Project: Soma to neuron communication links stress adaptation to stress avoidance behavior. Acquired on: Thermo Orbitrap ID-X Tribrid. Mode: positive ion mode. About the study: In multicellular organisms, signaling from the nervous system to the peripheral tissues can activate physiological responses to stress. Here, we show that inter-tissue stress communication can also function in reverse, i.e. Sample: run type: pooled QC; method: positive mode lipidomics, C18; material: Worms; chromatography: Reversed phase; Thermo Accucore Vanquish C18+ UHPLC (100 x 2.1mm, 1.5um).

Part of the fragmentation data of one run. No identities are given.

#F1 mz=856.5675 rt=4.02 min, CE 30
184.0732   999

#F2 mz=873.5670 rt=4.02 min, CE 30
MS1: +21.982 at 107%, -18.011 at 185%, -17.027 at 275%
184.0731   999, 185.0768   95

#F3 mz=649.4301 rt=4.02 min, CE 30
184.0730   999, 185.0768   156, 202.1080   62, 123.1170   61, 102.0905   61, 447.7993   55, 184.1694   53, 514.8864   46

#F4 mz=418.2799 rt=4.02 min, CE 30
88.1120   999, 74.0964   470, 404.8698   469, 84.9023   463

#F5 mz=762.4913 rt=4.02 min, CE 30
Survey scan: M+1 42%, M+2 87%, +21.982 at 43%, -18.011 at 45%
184.0732   999, 86.0963   42

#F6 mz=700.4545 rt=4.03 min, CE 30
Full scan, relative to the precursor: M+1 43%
184.0731   999, 700.4542   56

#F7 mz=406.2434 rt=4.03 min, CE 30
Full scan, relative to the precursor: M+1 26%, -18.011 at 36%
88.1120   999, 207.9122   574, 218.9012   539, 108.7261   469

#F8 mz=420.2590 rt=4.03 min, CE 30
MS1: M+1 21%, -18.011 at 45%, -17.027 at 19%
308.8311   999, 184.0760   794, 207.1595   768, 229.7874   754, 140.1388   754, 84.0536   691

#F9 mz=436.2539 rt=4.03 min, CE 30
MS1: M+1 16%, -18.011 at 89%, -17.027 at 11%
155.1178   999, 149.0088   739, 326.1152   662, 82.2434   609, 142.2338   605, 55.1649   550

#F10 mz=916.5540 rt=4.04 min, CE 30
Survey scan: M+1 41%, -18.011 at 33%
184.0733   999

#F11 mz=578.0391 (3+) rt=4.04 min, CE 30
578.0396   999, 216.1232   809, 202.1077   537, 334.7271   519, 485.2840   343, 507.0004   306, 506.6632   297, 585.3777   258,
391.7443   251, 284.1867   238, 718.4628   233, 775.4827   224, 717.9615   208, 774.9808   192

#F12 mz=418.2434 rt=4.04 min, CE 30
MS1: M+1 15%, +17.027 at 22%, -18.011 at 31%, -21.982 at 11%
88.1120   999, 82.0013   307, 57.5591   304, 235.5296   292, 200.6379   290, 136.3094   251, 71.5223   233

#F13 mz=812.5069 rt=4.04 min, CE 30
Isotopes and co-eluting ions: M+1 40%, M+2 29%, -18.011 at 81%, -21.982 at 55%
184.0731   999

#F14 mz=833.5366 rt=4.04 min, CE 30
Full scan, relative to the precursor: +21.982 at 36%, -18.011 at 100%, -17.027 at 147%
184.0731   999, 185.0767   92

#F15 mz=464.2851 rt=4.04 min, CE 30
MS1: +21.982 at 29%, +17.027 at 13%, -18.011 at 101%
88.1122   999, 184.1778   710, 440.5405   709, 155.1091   650, 70.9493   633

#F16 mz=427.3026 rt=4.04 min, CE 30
427.3034   999, 184.0739   399, 123.1170   236, 74.9205   191

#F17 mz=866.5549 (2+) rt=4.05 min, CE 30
866.5558   999, 216.1228   536, 184.0731   519, 202.1077   202, 298.2018   153, 166.1587   124, 485.2855   123, 285.1811   123,
385.2688   120, 1548.9419   119, 759.9968   116, 1549.9333   113, 1435.9170   111, 499.3001   108

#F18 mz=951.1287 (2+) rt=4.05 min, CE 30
951.1285   999, 184.1693   320, 385.2697   228, 801.0363   163, 1719.0879   150, 166.1588   144, 202.1071   140, 800.5344   138,
1434.9083   124, 1435.8970   107, 759.4995   97, 759.9970   91, 1151.7269   85, 658.9467   83

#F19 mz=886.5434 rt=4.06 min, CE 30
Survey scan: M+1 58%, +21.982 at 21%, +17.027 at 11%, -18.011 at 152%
184.0732   999

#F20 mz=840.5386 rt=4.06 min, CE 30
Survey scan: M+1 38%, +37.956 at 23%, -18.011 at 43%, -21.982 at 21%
184.0731   999

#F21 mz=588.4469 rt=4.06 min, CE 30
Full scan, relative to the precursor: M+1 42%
88.1119   999, 367.2771   54, 88.0754   52, 154.9303   48

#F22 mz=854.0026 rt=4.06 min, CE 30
184.0731   999, 185.0763   65

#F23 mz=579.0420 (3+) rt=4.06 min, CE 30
216.1230   999, 202.1074   780, 579.0383   537, 506.9989   502, 485.2853   354, 284.1866   316, 775.4702   310, 285.1855   308,
334.7269   276, 718.4602   272, 533.8355   256, 433.2855   224, 585.3743   209, 392.2447   207

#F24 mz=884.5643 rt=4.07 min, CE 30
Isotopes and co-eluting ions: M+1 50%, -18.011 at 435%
184.0731   999, 884.5601   64

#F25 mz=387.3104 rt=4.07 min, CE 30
88.1118   999, 70.0835   697, 277.1547   669, 91.9488   647, 270.7805   645

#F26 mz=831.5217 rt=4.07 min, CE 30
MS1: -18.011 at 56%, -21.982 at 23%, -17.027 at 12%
184.0731   999, 185.0771   96

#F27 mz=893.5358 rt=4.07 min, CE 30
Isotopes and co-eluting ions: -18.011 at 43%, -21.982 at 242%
184.0732   999, 185.0762   82

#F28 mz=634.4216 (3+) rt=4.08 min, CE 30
184.0730   999, 634.4189   857, 476.3165   306, 334.7280   197, 868.5535   183, 202.1075   165, 184.1691   143, 476.8177   140,
375.7675   138, 860.0415   129, 534.3611   109, 859.5480   108, 534.0240   104, 869.5509   100

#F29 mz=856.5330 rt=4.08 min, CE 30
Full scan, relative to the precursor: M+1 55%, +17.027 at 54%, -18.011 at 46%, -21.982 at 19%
184.0731   999

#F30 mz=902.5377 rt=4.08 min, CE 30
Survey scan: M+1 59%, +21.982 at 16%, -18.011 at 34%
184.0731   999, 864.5623   63
